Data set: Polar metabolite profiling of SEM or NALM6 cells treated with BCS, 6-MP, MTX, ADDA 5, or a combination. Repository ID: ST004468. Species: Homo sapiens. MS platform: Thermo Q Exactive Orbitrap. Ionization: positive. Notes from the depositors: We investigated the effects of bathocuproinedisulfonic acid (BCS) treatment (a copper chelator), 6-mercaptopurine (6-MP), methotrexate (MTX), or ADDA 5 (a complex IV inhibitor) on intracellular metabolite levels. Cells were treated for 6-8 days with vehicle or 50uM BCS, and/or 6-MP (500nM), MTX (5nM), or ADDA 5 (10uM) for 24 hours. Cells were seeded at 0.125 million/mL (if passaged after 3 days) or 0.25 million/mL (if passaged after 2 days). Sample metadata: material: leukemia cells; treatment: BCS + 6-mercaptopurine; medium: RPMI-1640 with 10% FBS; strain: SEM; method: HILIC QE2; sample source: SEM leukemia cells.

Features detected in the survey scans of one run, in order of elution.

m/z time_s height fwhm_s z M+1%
923.684 1126 2.4e5 15 - -
568.842 1126 2.0e5 10 - -
826.738 1128 1.8e6 25 - -
742.756 1128 1.8e6 23 - -
519.839 1128 1.7e6 19 - -
665.820 1128 1.5e6 22 - -
561.828 1128 1.4e6 22 - -
833.784 1128 1.2e6 19 - -
612.837 1128 1.2e6 22 - -
711.755 1128 1.1e6 12 - -
917.766 1128 1.0e6 17 - -
539.847 1128 1.0e6 23 - -
954.684 1128 9.7e5 23 - -
413.860 1128 9.1e5 19 - -
886.764 1128 8.9e5 17 - -
853.792 1128 8.0e5 19 1 18
813.775 1128 7.8e5 19 - -
910.722 1128 6.5e5 20 - -
937.775 1128 6.2e5 13 - -
526.831 1128 5.9e5 22 - -
970.747 1128 4.4e5 22 - -
73.196 1128 4.1e5 19 - -
979.765 1128 3.9e5 23 - -
248.931 1128 3.7e5 19 - -
638.796 1128 3.2e5 19 - -
500.330 1128 3.1e5 16 - -
919.738 1128 3.1e5 25 - -
70.754 1128 3.1e5 25 - -
750.301 1128 2.9e5 19 - -
170.097 1128 2.4e5 505 - -
867.758 1128 1.9e5 6 - -
77.640 1128 1.8e5 25 - -
95.217 1128 1.7e5 12 - -
86.974 1128 1.6e5 22 - -
70.753 1128 1.5e5 30 - -
541.820 1129 1.7e6 20 - -
707.810 1129 1.6e6 20 - -
550.838 1129 1.3e6 22 - -
769.810 1129 1.3e6 12 - -
718.801 1129 1.1e6 19 - -
